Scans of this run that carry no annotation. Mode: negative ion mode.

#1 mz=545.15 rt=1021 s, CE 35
Ion m/z;int
218.90;100
498.90;66
478.06;24
500.04;23
160.90;13
497.81;11
460.58;9
341.02;8
455.18;5
409.90;5
461.56;4
477.13;4
219.92;4
509.90;4
384.05;4
430.86;3
382.97;3

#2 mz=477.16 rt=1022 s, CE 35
Ion m/z;int
431.04;100
432.07;10

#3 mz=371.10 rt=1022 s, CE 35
Ion m/z;int
324.96;100
163.00;55
326.00;12
164.08;3

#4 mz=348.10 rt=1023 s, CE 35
Ion m/z;int
304.07;100
206.96;98
290.97;33
302.91;14
305.12;8
279.00;7
207.98;5

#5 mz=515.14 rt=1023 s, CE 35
Ion m/z;int
323.00;100
191.09;25
352.95;25
341.02;18
324.07;17
469.01;8
467.97;4
446.85;4
354.01;4
469.95;4
179.01;4
342.12;4
161.03;3

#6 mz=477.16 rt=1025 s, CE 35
Ion m/z;int
431.05;100
432.03;7

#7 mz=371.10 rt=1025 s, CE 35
Ion m/z;int
324.95;100
163.01;46
325.96;13
164.07;4

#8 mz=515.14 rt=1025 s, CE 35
Ion m/z;int
323.02;100
353.03;23
191.05;22
340.98;16
324.09;16
468.98;6
179.02;4
447.01;3

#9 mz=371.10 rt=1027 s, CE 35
Ion m/z;int
324.95;100
162.89;48
326.09;7

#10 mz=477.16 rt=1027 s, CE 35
Ion m/z;int
431.07;100
432.04;14
387.89;3
393.00;3

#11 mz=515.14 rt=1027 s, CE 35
Ion m/z;int
323.05;100
353.03;25
191.00;22
341.00;16
324.18;16
353.98;5
469.94;4
468.86;4
395.10;4
160.98;4
179.01;3

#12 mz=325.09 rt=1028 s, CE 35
Ion m/z;int
162.98;100

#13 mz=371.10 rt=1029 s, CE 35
Ion m/z;int
324.97;100
162.97;51
325.95;10
164.08;3

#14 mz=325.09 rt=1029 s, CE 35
Ion m/z;int
162.92;100

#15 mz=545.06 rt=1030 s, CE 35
Ion m/z;int
218.91;100
161.00;13
498.75;7
499.89;6
477.94;5
497.75;5
219.96;5
460.80;4
325.11;4

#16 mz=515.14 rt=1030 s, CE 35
Ion m/z;int
323.04;100
353.07;28
191.05;28
341.02;21
324.08;15
468.91;9
469.91;7
160.93;5
178.92;4
446.92;3
467.72;3
353.94;3
448.00;3

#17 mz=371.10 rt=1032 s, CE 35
Ion m/z;int
325.00;100
162.97;48
325.96;11
163.96;3

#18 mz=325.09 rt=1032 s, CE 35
Ion m/z;int
162.93;100
266.80;3

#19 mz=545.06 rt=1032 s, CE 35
Ion m/z;int
218.92;100
160.95;13
498.83;12
478.05;12
499.83;11
325.10;8
460.91;6
497.93;5
380.01;5
497.22;5
475.79;4
477.03;4
219.98;3
500.82;3

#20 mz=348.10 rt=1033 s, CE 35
Ion m/z;int
207.00;100
304.05;93
290.88;37
305.08;9
279.01;6
208.06;4

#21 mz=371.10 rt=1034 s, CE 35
Ion m/z;int
324.98;100
162.92;46
325.99;8

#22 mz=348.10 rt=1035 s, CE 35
Ion m/z;int
304.04;100
206.99;92
290.82;40
305.05;8
278.87;7
208.15;4
302.83;4

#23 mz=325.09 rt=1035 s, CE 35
Ion m/z;int
162.92;100
118.98;4
266.87;4
164.00;4

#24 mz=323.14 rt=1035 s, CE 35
Ion m/z;int
264.93;100
160.97;51
118.91;51
244.04;49
100.94;41
112.93;37
143.00;33
287.95;26
266.66;25
254.96;24
130.94;19
276.91;18
277.98;15
278.86;13
264.07;12
285.07;9
124.95;8
306.09;8
149.03;7
178.90;7
218.80;6
161.92;6

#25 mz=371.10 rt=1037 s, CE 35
Ion m/z;int
324.91;100
163.00;47
325.92;11
164.03;5
286.96;4

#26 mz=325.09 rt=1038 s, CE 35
Ion m/z;int
162.90;100
266.89;8
164.04;6
279.92;4
119.05;4

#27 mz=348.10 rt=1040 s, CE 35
Ion m/z;int
304.02;100
207.01;96
290.89;36
305.06;9
278.87;8
208.00;5

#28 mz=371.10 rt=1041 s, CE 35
Ion m/z;int
324.93;100
162.92;49
286.78;15
325.89;12
208.15;7

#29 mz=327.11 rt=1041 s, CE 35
Ion m/z;int
165.02;100
166.13;11
164.03;6
282.89;5

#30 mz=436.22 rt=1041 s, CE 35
Ion m/z;int
418.14;100
228.12;60
390.09;39
274.16;36
391.03;35
303.16;28
419.25;28
366.87;28
389.02;25
368.90;18
190.96;15
256.17;10
229.13;10
132.10;10
367.94;9
304.18;8
350.84;7
275.31;7
210.10;6
352.22;5
159.10;5
416.25;4

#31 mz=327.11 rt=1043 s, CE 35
Ion m/z;int
164.97;100
166.05;9
282.98;3

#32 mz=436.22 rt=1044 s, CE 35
Ion m/z;int
418.11;100
228.08;49
390.08;37
274.21;35
303.10;27
389.04;27
391.01;25
419.19;23
366.90;20
368.79;17
256.14;11
367.90;10
416.82;8
159.07;7
275.27;6
272.08;6
210.10;6
190.97;6
229.05;5
350.92;5
352.61;4
230.20;4

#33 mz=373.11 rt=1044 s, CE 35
Ion m/z;int
326.98;100
288.93;12
325.75;11
327.97;6
304.96;4

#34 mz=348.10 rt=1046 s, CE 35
Ion m/z;int
303.99;100
206.95;100
290.80;38
278.95;9
305.00;8
208.08;5
186.98;4

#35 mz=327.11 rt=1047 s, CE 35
Ion m/z;int
164.97;100
166.02;9
164.24;7
282.89;5

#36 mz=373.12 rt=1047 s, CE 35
Ion m/z;int
327.04;100
288.90;16
326.13;12
304.85;8
235.98;4

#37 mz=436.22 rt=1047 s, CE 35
Ion m/z;int
418.16;100
228.12;56
274.12;48
390.15;27
419.22;25
389.03;24
366.93;22
303.21;18
391.10;18
368.85;13
190.94;10
368.08;9
158.94;9
350.93;7
347.02;5
256.04;5
416.51;5
229.17;5
275.21;5
230.04;4
230.90;4
319.90;4

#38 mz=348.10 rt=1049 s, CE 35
Ion m/z;int
207.01;100
304.06;93
290.92;35
305.19;7
278.96;6
208.12;5

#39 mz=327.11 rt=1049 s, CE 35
Ion m/z;int
165.03;100
166.11;9
164.24;5
282.90;4
268.89;3
163.08;3

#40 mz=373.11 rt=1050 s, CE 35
Ion m/z;int
327.01;100
288.86;20
304.89;11
327.92;8
326.13;6
328.78;6
287.83;5
286.89;5
235.90;5
314.64;4
289.97;3
329.68;3

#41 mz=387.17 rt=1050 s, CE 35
Ion m/z;int
163.16;100
340.98;33
369.17;30
347.77;17
164.11;10
329.01;9
319.07;9
344.05;8
186.99;7
189.04;6
350.03;5
206.96;5
348.99;4
341.95;4
179.09;4
370.25;4
225.19;4
220.95;3
343.01;3
297.35;3
367.60;3

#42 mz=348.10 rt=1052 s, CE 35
Ion m/z;int
304.00;100
206.99;95
290.84;41
305.10;9
278.90;7
208.15;4
280.85;3

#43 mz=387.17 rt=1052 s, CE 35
Ion m/z;int
163.00;100
340.94;33
369.06;25
164.05;12
347.95;10
344.08;9
349.23;7
341.75;6
179.05;6
225.05;6
318.85;6
328.99;5
187.06;5
342.79;5
370.13;4
350.21;4
113.11;3

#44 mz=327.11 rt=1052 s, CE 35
Ion m/z;int
165.03;100
164.14;10
166.09;8
282.93;8
162.91;5
207.11;3

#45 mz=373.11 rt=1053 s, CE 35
Ion m/z;int
327.01;100
288.95;29
304.85;21
327.91;10
326.04;9
235.92;9
304.10;8
328.84;8
315.00;7
288.22;6
316.81;5
289.95;5
309.35;4
287.08;3
315.85;3
354.96;3
330.88;3
218.86;3

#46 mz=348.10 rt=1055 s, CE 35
Ion m/z;int
304.02;100
207.00;100
290.96;36
305.03;9
278.92;8
303.12;6
208.13;4
280.87;3

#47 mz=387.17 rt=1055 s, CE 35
Ion m/z;int
163.02;100
369.16;24
340.97;22
164.16;15
348.03;10
179.03;9
344.08;7
370.19;6
328.78;6
342.05;6
340.28;5
342.88;5
318.90;4
207.05;4
318.04;3
349.94;3

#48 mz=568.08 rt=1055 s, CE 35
Ion m/z;int
347.90;100
207.02;32
184.97;29
304.10;28
347.23;27
521.86;26
521.00;26
520.29;20
508.72;15
498.76;10
499.92;9
432.73;7
404.16;6
348.95;6
522.69;6
186.93;6
500.91;6
523.29;6
325.05;5
322.84;5
479.21;4
416.46;4

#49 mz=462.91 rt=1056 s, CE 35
Ion m/z;int
404.80;100
404.06;18
405.91;12
394.82;8
218.90;8
416.86;8
415.79;7
414.99;5
220.92;5
417.90;3

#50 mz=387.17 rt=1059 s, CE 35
Ion m/z;int
163.05;100
341.04;32
369.09;31
178.94;17
347.84;11
164.00;10
341.91;10
370.02;9
206.98;7
318.90;6
328.87;5
340.41;5
209.21;4
342.61;4
344.11;4
220.80;3

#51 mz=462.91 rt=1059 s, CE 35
Ion m/z;int
404.81;100
405.88;13
403.79;7
416.86;6
218.94;4
415.90;4
415.08;4
221.01;4
394.54;4
160.93;3
402.98;3

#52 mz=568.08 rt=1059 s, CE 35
Ion m/z;int
348.06;100
521.84;39
347.24;34
184.94;26
304.09;24
207.02;21
521.04;19
500.82;16
218.94;10
525.13;9
348.93;9
522.78;9
498.95;8
499.90;7
484.18;7
432.78;6
520.24;5
508.69;5
547.96;5
510.66;5
484.83;5
430.69;4

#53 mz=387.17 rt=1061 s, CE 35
Ion m/z;int
163.00;100
340.97;34
369.13;28
178.96;23
340.36;14
347.81;10
164.06;9
341.86;6
318.98;6
206.98;6
224.94;5
370.20;5
161.08;5
349.90;4
344.08;3
180.09;3
209.18;3
342.87;3

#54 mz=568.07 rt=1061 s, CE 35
Ion m/z;int
347.99;100
520.96;28
185.03;27
347.29;26
521.78;24
207.09;17
522.82;17
303.91;14
500.80;11
348.81;9
432.76;7
498.73;7
218.92;7
510.85;6
520.05;5
484.54;5
508.39;4
499.84;4
416.32;4
403.13;4
523.95;3
548.50;3

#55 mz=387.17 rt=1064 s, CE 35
Ion m/z;int
163.07;100
340.92;34
369.07;29
178.98;25
164.00;11
347.88;9
318.88;8
370.17;7
344.03;6
207.05;6
340.18;6
224.92;6
328.94;6
341.91;5
160.92;4
318.06;4

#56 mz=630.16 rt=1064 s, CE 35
Ion m/z;int
596.03;100
468.10;70
578.05;48
612.12;43
582.78;37
387.24;33
583.90;24
584.80;20
409.16;19
579.08;18
449.91;17
306.08;17
597.04;15
433.94;14
469.13;13
452.15;13
509.21;12
613.19;11
521.10;10
611.45;9
562.99;8
521.99;8

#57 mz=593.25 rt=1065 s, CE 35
Ion m/z;int
546.96;100
524.82;30
548.07;14
304.10;11
534.03;8
450.88;8
526.78;7
207.11;7
523.46;5
533.23;5
305.06;4
550.09;4
486.80;4
449.80;3
545.03;3
525.83;3

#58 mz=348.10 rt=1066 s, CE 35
Ion m/z;int
304.06;100
207.00;94
290.84;37
305.04;9
278.92;8
208.11;6
185.06;4
280.94;3
303.00;3

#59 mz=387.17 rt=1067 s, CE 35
Ion m/z;int
163.03;100
340.98;25
369.11;21
178.99;11
164.06;10
318.94;9
347.88;8
342.01;6
344.01;5
224.94;5
328.94;5
207.05;3
317.92;3
370.14;3

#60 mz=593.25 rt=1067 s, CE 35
Ion m/z;int
546.97;100
548.01;18
524.72;18
450.91;10
304.07;10
206.99;8
534.16;5
526.88;5
523.38;4
304.97;4
179.08;4
486.91;4
533.47;4
525.91;4
544.88;3
449.99;3
535.22;3

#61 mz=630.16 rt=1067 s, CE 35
Ion m/z;int
387.10;100
596.09;81
467.99;72
582.83;68
612.07;57
578.11;50
583.88;34
409.19;33
597.26;27
521.16;15
584.90;15
613.23;12
450.17;12
452.16;11
579.25;11
306.20;11
434.06;10
509.18;9
513.19;9
416.05;8
570.85;8
560.52;7

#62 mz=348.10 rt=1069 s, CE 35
Ion m/z;int
303.95;100
206.97;90
290.82;37
278.86;9
305.05;7
208.07;3

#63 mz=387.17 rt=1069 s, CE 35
Ion m/z;int
163.05;100
369.19;31
340.91;25
347.81;10
164.14;9
370.18;6
224.92;6
319.01;5
344.12;4
178.98;4
342.04;3
